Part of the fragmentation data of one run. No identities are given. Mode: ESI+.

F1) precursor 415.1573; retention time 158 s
strong (>30%): 263.0742 245.0685 415.1559 227.0576 413.2264
medium (5-30%): 316.8531 236.0761 310.1518 264.0855 341.8746 293.1371 348.0429 332.1350 210.0582 270.0266 372.8858 258.1047 374.8130 237.1252 319.1181 328.9126 313.3483

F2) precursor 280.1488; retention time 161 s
strong (>30%): 280.1513 200.9273 260.9530 236.9464
medium (5-30%): 186.0456 205.8848 229.0673 204.8708 221.1107 259.9169 202.0793 209.0524 214.0030 238.9643 252.9691 237.0761 254.9553 231.8931 278.1631 267.1017 268.8861 169.9260

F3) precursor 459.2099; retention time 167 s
strong (>30%): 459.2125 331.2173
medium (5-30%): 256.8772 457.1981 299.1485 281.1265 420.8406 198.0671 313.1986 273.0379 293.1153 397.4278 251.0868 342.7002 239.1220 295.1559 315.2129 325.9410 359.8868 366.0488 245.0729 238.0980

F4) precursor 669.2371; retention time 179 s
strong (>30%): 669.2354 622.0225 623.0278 667.2270 651.2216 540.0020 511.1027
medium (5-30%): 264.9702 351.1830 284.9766 562.0563 624.0231 369.1899 461.7115 300.9836 521.1434 349.1617 458.0719 431.4863 502.2165 611.7192 634.2183

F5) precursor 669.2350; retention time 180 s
strong (>30%): 669.2416 622.0219
medium (5-30%): 623.0239 667.2221 333.1690 387.2002 651.2188 369.1943 349.1617 426.2587 449.7095 351.1774 417.0828 512.1241 423.9455 468.4889 554.0302 571.7090 413.0355 529.1829 157.1068 257.1327

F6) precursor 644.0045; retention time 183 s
strong (>30%): 644.0093
medium (5-30%): 472.1108 351.1179 586.1261 208.8773 433.8996 451.9021 543.2300 350.8733 578.3891 334.1166 394.0420 412.4482 231.0299 514.0422 587.8868 371.1154 376.1302 416.9657 380.8552 406.6559 555.8471

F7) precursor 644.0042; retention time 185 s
strong (>30%): 644.0057
medium (5-30%): 376.0931 407.1446 331.8832 410.1154 503.5173 466.5042 533.2968 345.0905 210.0027 419.1492 573.2037 255.1128 349.9006 585.8946 508.0475 524.1651 527.2051 354.1517 363.8690 452.0511 500.4466

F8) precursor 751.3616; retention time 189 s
strong (>30%): 751.3655 749.3439 388.1423
medium (5-30%): 588.3041 304.7087 244.0760 210.0951 326.1942 516.7339 748.7980 492.1108 590.3275 240.1483 340.9559 633.1945 294.1421 438.6529 323.2192 395.0930 490.9520 534.1509 614.1553

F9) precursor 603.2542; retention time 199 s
strong (>30%): 603.2570
medium (5-30%): 429.1567 445.1251 360.0810 302.6870 255.1026 459.4268 510.0466 321.0112 371.2013 374.0488 382.7858 601.2663 401.8369 523.4940 227.0553 357.0192 226.0671 335.8316 479.0894 204.0049 462.2458

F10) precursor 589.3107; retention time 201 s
strong (>30%): 589.3110
medium (5-30%): 587.2918
weak (<5%): 487.3120 333.1068 373.2798 280.0800 468.1440 546.2106 351.8349 428.4361 458.0683 502.7309 309.0190 402.7447 523.8149 540.6234 254.1262 260.0541 450.7510 468.0337 515.1991 344.8394

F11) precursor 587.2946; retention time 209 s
strong (>30%): 587.2914
medium (5-30%): 412.3705 302.9976 362.1808 383.7967 198.1119 456.2624 465.8989 533.9742 353.6667 401.9903 248.0556 378.8053 274.9828 412.1375 448.8582 457.1615 572.0748 312.0970 316.8560 376.0560 380.9671

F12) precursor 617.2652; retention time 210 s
strong (>30%): 617.2728
medium (5-30%): 429.1673 539.9926 430.1747 558.0099 383.1656 336.3224 477.9802 431.1385 227.1226 403.2950 615.2466 499.0216 550.3004 310.1897 351.1612 481.6881 408.2386 415.9770 494.4894 503.1884 240.1186

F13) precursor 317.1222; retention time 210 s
strong (>30%): 245.0675 227.0544 209.0497
medium (5-30%): 263.0810 295.9158 258.9349 277.0904 236.0956 197.0546 232.0872 230.9330 272.0941 172.0263 267.9044 166.0297 223.0581 202.0430 295.0940 251.1373 189.0485 241.0408 298.8949

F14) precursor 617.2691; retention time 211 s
strong (>30%): 617.2727
medium (5-30%): 429.1720 539.9922 558.0053 383.1616 430.1672 457.1888
weak (<5%): 455.9765 615.2875 545.4213 527.1905 365.1469 384.6589 477.9843 287.9543 415.9698 337.1646 401.1619 544.7219 367.1473 288.9503 352.9238

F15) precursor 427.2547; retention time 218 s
strong (>30%): 409.0762 348.9235 324.9942 335.1310 276.1680 313.0436 339.2161 243.0642 282.8820 316.3456 205.0441 225.0427 315.8016 360.8233 415.8730 297.1485 331.0591 341.8628 362.1322 302.1327 388.8459 390.0662

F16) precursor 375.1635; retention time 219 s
strong (>30%): 311.1016 230.0809 293.0426
medium (5-30%): 354.8835 274.8908 337.8673 310.1299 372.8879 183.0408 251.8550 319.1750 307.0500 230.9234 286.1256 322.8869 366.1708 221.0918 303.8775 297.3430 315.1110 336.8690 293.1262

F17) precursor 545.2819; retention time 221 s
strong (>30%): 545.2864
medium (5-30%): 368.8816 543.2564 421.9005 428.8456 244.9930 393.8143 350.1033 416.3801 370.1336 318.0764 321.0294 260.9904 369.2021 527.6589 275.8926 312.3786 463.1371 381.7887 534.6815 395.8331 423.1516

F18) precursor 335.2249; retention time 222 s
strong (>30%): 312.9274 276.9055 294.9170 258.9022
medium (5-30%): 299.8987 311.9731 311.2867 301.9001 313.9294 230.9400 262.0419 271.0856 148.9307 292.9734 252.1384 317.9298 318.8957 328.9169 244.8933 295.1925 315.1450 328.3969

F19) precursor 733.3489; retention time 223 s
strong (>30%): 733.3593
medium (5-30%): 373.1197 571.2982 731.3551 506.7121 482.2059 535.0795 550.4349 605.2567 639.5141 437.3055 572.4103 592.4861 575.2047 682.1471 683.3630 267.0744 595.2046 631.8959 643.9938 684.7635 349.0952

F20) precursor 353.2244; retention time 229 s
strong (>30%): 353.2269 351.1986 350.1997
medium (5-30%): 295.1816 323.3797 289.1316 212.0399 271.1171 165.0179 272.8833 310.9269 232.8550 261.8695 286.0429 294.9114 322.1085 328.9285 329.9003 312.8294 340.0619 269.0952 274.8771

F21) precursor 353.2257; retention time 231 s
strong (>30%): 353.2259
medium (5-30%): 276.9008 351.1870 350.1848 271.1147 326.1367 251.0969 312.9235 331.3840 289.8721 249.1009 250.0576 269.9009 335.2142 231.0921 269.0952 173.0730 247.0828 253.1718 295.1487 303.0419 336.8947

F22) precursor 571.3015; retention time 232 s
strong (>30%): 571.3020
weak (<5%): 569.2929 443.1772 293.0498 146.0895 474.9544 229.1059 281.0624 493.2711 422.0838 310.9044 568.2969 341.0383 359.0456 439.6949 480.1585 313.0944 335.7615 379.3886 187.0642 309.1311 482.8080

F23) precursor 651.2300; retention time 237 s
strong (>30%): 649.2148 651.2227 511.1107 264.9639 349.1604
medium (5-30%): 367.1784 551.1322 635.2319 516.9803 384.0965 351.1895 368.1740 631.2042 335.1777 426.8380 513.1032 370.1949 594.6293 282.9720 300.9823 223.1091 341.0854

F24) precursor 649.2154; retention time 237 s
strong (>30%): 649.2125 511.1044 264.9702 367.1797 351.1849
medium (5-30%): 282.9755 369.1952 350.1664 302.1659 245.0928 348.1312 374.1671 646.3674 537.1090 362.2050 419.8212 432.0426 617.3030 409.9663 441.1752 525.2456 573.1273

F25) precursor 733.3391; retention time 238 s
strong (>30%): 731.3439 733.3472 569.2919
medium (5-30%): 538.3727 408.2386 730.3467 386.8248 429.0665 543.2945 544.1863 554.4053 570.2873 311.1250 619.8080 360.1413 469.2204 670.0639 411.2116 475.6632 685.2390 366.9641 404.3582

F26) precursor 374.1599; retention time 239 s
strong (>30%): 293.1323 367.1772 224.0811 368.1768 212.1076 286.1431
medium (5-30%): 349.1623 328.9285 275.2048 291.0998 309.9834 350.1675 295.1380 242.0982 296.1132 303.1418 305.1165 312.0704 232.9134 257.0649 320.8793 287.8786

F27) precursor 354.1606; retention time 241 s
strong (>30%): 345.1597 351.2108 287.1140 294.9182 241.0777 298.9059 276.9063 331.2133 311.0667
medium (5-30%): 323.8728 222.0786 236.1054 290.9041 346.1546 243.1308 352.1817 264.1255 303.1307 305.0538 255.1010 256.9855 217.0349

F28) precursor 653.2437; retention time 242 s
strong (>30%): 653.2451
medium (5-30%): 353.2075 635.2308 522.7650 409.0762 492.2805 553.1602 238.1963 309.2656 554.6304 221.1107 622.0159 348.0310 464.0841 649.2192 319.2278 423.2633 444.8023 471.6953 472.7897 534.7551 147.1237

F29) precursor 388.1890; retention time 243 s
strong (>30%): 351.1803 369.1929 245.0748 227.0564 262.1863 305.1123 319.1295 327.9893 371.1920 255.1026 263.0792 213.0528 291.7092 267.9148 272.8938 315.0318 349.9005 290.9910 299.1518 350.6522 224.0779 356.8747

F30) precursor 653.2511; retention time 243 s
strong (>30%): 653.2430
medium (5-30%): 635.2530 371.2069 400.1520 282.9822 512.3671 559.8218 485.1780 546.1361 340.0619 447.5045 322.1199 345.1591 365.1591 556.2529 390.8471 565.2344 607.2869 253.0907 287.1004 254.8787 257.1634

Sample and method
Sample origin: Cyanobacteria
Mass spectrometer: microTOF LC
Preparation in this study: Crude extracts and 75% and 100% MeOH fractions after C8 chromatography; analysed by LC-MS on a microTOF LC instrument.
Material: culture extract
Setting: freshwater
Method: microTOF LC
Project: Freshwater Cyanobacteria Crudes and Fractions University of Hawaii at Manoa
Repository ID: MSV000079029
